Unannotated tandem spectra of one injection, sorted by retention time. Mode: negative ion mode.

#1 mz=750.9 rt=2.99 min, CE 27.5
375.2/100%
255.2/35%
631.0/3%

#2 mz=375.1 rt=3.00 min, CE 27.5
255.0/100%
164.1/3%
241.0/2%
209.1/1%
330.2/1%
257.2/1%

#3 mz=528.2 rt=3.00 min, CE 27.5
366.1/100%
334.1/33%
367.2/16%
390.1/6%
335.1/5%
348.1/3%
408.1/2%
496.1/2%
346.1/1%
510.2/1%
275.2/1%
302.1/1%
316.1/1%

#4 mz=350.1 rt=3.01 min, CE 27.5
306.1/100%
332.1/3%

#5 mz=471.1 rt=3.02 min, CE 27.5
309.2/100%
233.1/6%
277.1/5%
333.2/2%
265.3/2%
351.1/2%

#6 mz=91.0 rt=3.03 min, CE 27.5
90.9/100%
71.0/8%
89.0/5%
58.9/5%

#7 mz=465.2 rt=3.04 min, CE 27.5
272.0/100%
273.0/15%
271.1/15%
190.1/14%
447.2/6%
192.1/6%
421.2/5%
446.2/5%
270.1/4%
420.2/4%
449.2/3%
448.2/3%
441.6/3%
238.3/2%
422.0/2%
147.1/2%
378.3/2%
191.2/2%
392.1/2%
266.2/2%
384.0/1%
303.2/1%
423.1/1%
300.9/1%
347.2/1%
274.2/1%
389.1/1%

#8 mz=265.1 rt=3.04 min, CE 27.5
194.0/100%
205.9/13%
195.1/13%
223.1/4%
152.0/4%
237.2/3%
207.1/2%
220.9/2%
264.9/1%
159.9/1%
231.1/1%
222.0/1%

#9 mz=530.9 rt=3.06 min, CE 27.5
265.1/100%

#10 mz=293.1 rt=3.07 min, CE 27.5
249.1/100%
250.1/7%

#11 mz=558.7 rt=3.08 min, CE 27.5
293.1/100%
549.1/6%
540.1/6%
540.8/6%
520.3/4%
515.1/4%
535.4/3%
477.3/3%
526.4/3%
527.2/3%
513.1/3%
549.8/3%
265.2/2%
514.0/2%
558.8/2%
502.9/2%
539.1/2%
442.3/2%
500.1/2%
541.5/2%
428.2/2%
368.2/2%
542.1/1%
546.2/1%
468.1/1%
375.3/1%
497.1/1%
523.1/1%

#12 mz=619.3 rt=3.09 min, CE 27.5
575.4/100%
505.3/55%
601.2/42%
454.3/41%
504.4/39%
602.1/37%
448.2/36%
357.4/34%
470.4/27%
397.3/26%
576.4/26%
600.1/23%
506.4/21%
340.1/20%
301.3/20%
409.4/19%
455.3/17%
449.2/17%
283.9/14%
392.3/12%
358.3/12%
300.2/12%
335.1/11%
557.3/11%
226.1/10%
414.5/10%
562.3/10%
211.0/10%

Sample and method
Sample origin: Rattus norvegicus
Mass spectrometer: Thermo Q Exactive Orbitrap
Preparation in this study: Brain hemisphere flash frozen in liquid nitrogen; reversed phase ACE Excel 2 C18-PFP column (100 x 2.1 mm, 2 um); Thermo Q Exactive Orbitrap, positive and negative modes.
Study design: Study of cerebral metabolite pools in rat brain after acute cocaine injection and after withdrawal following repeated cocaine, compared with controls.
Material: brain tissue
Method: negative mode, reversed phase C18-PFP
Sample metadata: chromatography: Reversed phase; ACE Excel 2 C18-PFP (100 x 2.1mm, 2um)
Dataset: Cocaine administration and withdrawal
Accession: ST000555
